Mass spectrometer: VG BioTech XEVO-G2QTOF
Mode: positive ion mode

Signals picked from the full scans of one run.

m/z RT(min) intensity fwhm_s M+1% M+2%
89.508 4.50 7.3e2 1 - -
601.271 4.50 4.2e2 1 - -
124.077 4.50 5.0e2 3 - -
98.513 4.50 4.4e2 1 - -
158.003 4.50 6.0e2 4 - -
184.989 4.50 3.9e2 2 - -
648.131 4.50 3.8e2 1 - -
89.505 4.51 5.7e2 0 - -
573.272 4.52 4.5e2 0 - -
340.078 4.52 4.5e2 1 - -
635.256 4.52 3.5e2 1 - -
154.995 4.54 3.4e2 2 - -
468.214 4.54 3.4e2 2 - -
96.964 4.54 3.9e2 1 - -
159.966 4.54 3.5e2 1 - -
154.991 4.55 4.9e2 2 - -
111.984 4.55 3.4e2 1 - -
184.985 4.56 3.8e2 1 - -
158.001 4.57 3.9e2 1 - -
96.964 4.57 3.5e2 1 - -
647.135 4.57 5.8e2 1 - -
512.205 4.57 4.8e2 1 39 -
139.988 4.57 4.0e2 2 - -
159.966 4.58 3.9e2 1 - -
199.992 4.58 3.4e2 1 - -
90.508 4.58 3.5e2 2 - -
111.986 4.59 3.4e2 1 - -
158.005 4.59 5.5e2 2 - -
156.966 4.59 4.2e2 2 - -
171.151 4.60 3.8e2 2 - -
111.521 4.60 3.8e2 1 - -
647.127 4.61 6.6e2 4 - -
191.144 4.62 4.7e2 2 - -
209.154 4.62 6.4e2 2 - -
113.964 4.62 6.1e2 7 - -
158.002 4.62 3.9e2 1 - -
388.163 4.63 6.9e2 3 - -
124.079 4.63 4.9e2 1 - -
171.150 4.63 4.7e2 1 - -
127.040 4.63 3.9e2 2 - -
335.063 4.64 3.6e2 2 - -
231.052 4.64 4.8e2 2 - -
184.988 4.64 4.8e2 3 - -
635.273 4.64 3.4e2 2 - -
647.123 4.65 4.0e2 2 - -
171.993 4.66 6.6e2 6 - -
169.978 4.66 7.4e2 5 - -
154.990 4.66 4.6e2 1 - -
199.989 4.66 4.9e2 2 - -
576.176 4.67 5.5e2 3 36 -
647.129 4.68 4.3e2 3 - -
575.187 4.68 7.8e2 2 - -
89.508 4.68 7.2e2 2 - -
592.172 4.68 3.6e2 3 - -
171.151 4.71 4.3e2 2 - -
152.070 4.71 3.9e2 1 - -
575.175 4.72 5.4e2 1 - -
199.987 4.72 4.3e2 1 - -
169.974 4.72 3.7e2 1 - -
152.072 4.73 4.3e2 7 - -
159.964 4.73 4.2e2 4 - -
154.995 4.74 3.8e2 1 - -
171.150 4.75 4.0e2 1 - -
199.988 4.75 6.1e2 1 - -
601.267 4.75 4.1e2 2 - -
110.523 4.76 4.7e2 1 - -
158.004 4.76 5.5e2 2 - -
199.991 4.76 4.6e2 1 - -
111.522 4.77 3.4e2 2 - -
137.989 4.78 3.9e2 2 - -
171.991 4.79 4.7e2 2 - -
303.138 4.80 4.6e2 3 - -
98.513 4.80 3.6e2 2 - -
111.521 4.81 3.7e2 1 - -
158.004 4.81 6.8e2 7 - -
209.156 4.81 5.2e2 2 - -
137.988 4.82 4.5e2 2 - -
209.153 4.82 5.8e2 2 22 -
199.990 4.83 5.1e2 2 - -
587.297 4.83 3.4e2 1 - -
615.246 4.83 7.3e2 2 - -
111.522 4.83 4.0e2 4 - -
285.123 4.83 3.8e2 2 - -
184.986 4.84 4.7e2 2 - -
90.507 4.84 3.6e2 1 - -
616.244 4.84 3.9e2 1 41 -
182.087 4.84 3.4e2 1 - -
89.507 4.85 8.1e2 1 - -
96.962 4.85 3.8e2 1 - -
571.255 4.85 3.7e2 1 - -
481.219 4.85 4.8e2 1 - -
341.150 4.85 6.2e2 2 - -
110.521 4.85 3.5e2 4 - -
481.227 4.86 3.7e2 1 - -
604.278 4.86 6.9e2 2 - -
171.994 4.86 5.5e2 8 - -
615.240 4.86 5.1e2 1 - -
191.141 4.86 3.5e2 1 - -
152.072 4.86 4.6e2 4 - -
116.072 4.88 5.2e2 2 - -
199.989 4.88 5.3e2 4 - -
500.211 4.88 3.3e2 1 - -
254.606 4.90 5.2e2 1 - -
159.963 4.90 3.5e2 1 - -
242.121 4.91 7.8e2 3 31 -
268.585 4.91 4.9e2 1 - -
111.522 4.91 3.8e2 1 - -
651.309 4.91 3.6e2 1 - -
329.609 4.91 7.1e2 2 - -
508.210 4.91 6.1e2 2 - -
159.966 4.91 3.4e2 1 - -
603.286 4.91 7.9e2 2 - -
122.060 4.91 4.6e2 2 - -
618.271 4.91 3.4e2 2 - -
171.150 4.91 3.4e2 1 - -
618.263 4.91 3.9e2 2 - -
651.290 4.92 7.7e2 1 - -
536.150 4.92 3.6e2 1 - -
635.270 4.92 3.4e2 1 - -
212.095 4.92 3.8e2 1 - -
123.067 4.92 3.4e2 2 - -
212.091 4.92 3.6e2 1 - -
159.962 4.92 3.5e2 0 - -
268.579 4.92 4.8e2 3 - -
207.068 4.92 6.3e2 2 - -
619.274 4.92 3.5e2 2 - -
330.112 4.93 4.9e2 2 - -
287.141 4.93 4.4e2 3 - -
342.598 4.93 3.4e2 1 - -
809.327 4.93 3.9e2 2 59 -
159.965 4.93 4.5e2 1 - -
96.962 4.93 3.6e2 0 - -
123.068 4.93 3.4e2 1 - -
111.521 4.94 4.1e2 1 - -
254.607 4.94 3.8e2 1 - -
457.212 4.95 4.1e2 1 - -
268.579 4.95 3.5e2 1 - -
139.988 4.96 4.4e2 1 - -
184.985 4.96 4.3e2 2 - -
159.967 4.96 3.9e2 1 - -
585.278 4.96 4.0e2 1 - -
111.525 4.97 4.5e2 1 - -
90.508 4.98 4.0e2 1 - -
199.991 4.98 4.1e2 2 - -
457.214 4.98 3.9e2 1 - -
650.283 4.98 3.9e2 1 - -
113.964 4.98 5.4e2 2 - -
184.987 4.99 4.8e2 3 - -
137.987 4.99 3.9e2 2 - -
199.985 5.00 4.2e2 1 - -
171.150 5.00 3.9e2 1 - -
207.068 5.00 3.5e2 1 - -
113.965 5.01 5.2e2 3 - -
98.513 5.01 4.8e2 0 - -
207.159 5.02 4.2e2 3 - -
111.523 5.02 3.4e2 2 - -
573.267 5.02 3.7e2 1 - -
209.154 5.02 3.6e2 1 - -
229.143 5.03 5.3e2 1 - -
156.968 5.03 4.5e2 3 - -
229.140 5.03 4.2e2 2 - -
457.208 5.03 6.3e2 2 - -
439.196 5.03 7.2e2 2 - -
133.102 5.03 6.6e2 2 - -
182.086 5.03 4.5e2 1 - -
158.005 5.04 5.2e2 4 - -
421.185 5.04 3.8e2 1 - -
96.962 5.04 4.2e2 1 - -
171.151 5.05 4.2e2 5 - -
573.278 5.05 3.9e2 2 - -
113.965 5.05 8.3e2 0 - -
159.965 5.06 5.0e2 1 - -
182.964 5.07 3.5e2 0 - -
171.995 5.07 6.0e2 3 - -
199.989 5.07 4.9e2 1 - -
184.984 5.07 3.7e2 1 - -
111.524 5.07 5.1e2 1 - -
635.279 5.08 5.9e2 1 - -
314.600 5.09 4.2e2 1 - -
329.105 5.09 3.6e2 1 - -
184.985 5.09 4.3e2 1 - -
182.080 5.09 3.9e2 1 - -
338.103 5.09 3.6e2 1 - -
156.963 5.09 4.0e2 1 - -
636.261 5.10 3.8e2 1 - -
313.122 5.10 4.4e2 1 - -
182.083 5.10 4.4e2 2 - -
124.077 5.10 4.2e2 2 - -
111.986 5.10 3.5e2 1 - -
336.598 5.10 7.8e2 3 - -
622.282 5.10 5.9e2 2 - -
591.278 5.10 4.4e2 1 - -
631.280 5.11 5.3e2 3 - -
622.296 5.11 4.0e2 1 - -
330.097 5.11 3.8e2 1 - -
122.061 5.11 3.5e2 4 - -
329.098 5.11 6.7e2 2 44 -
633.264 5.11 4.2e2 1 - -
226.613 5.11 3.6e2 1 - -
307.122 5.11 6.1e2 1 25 -
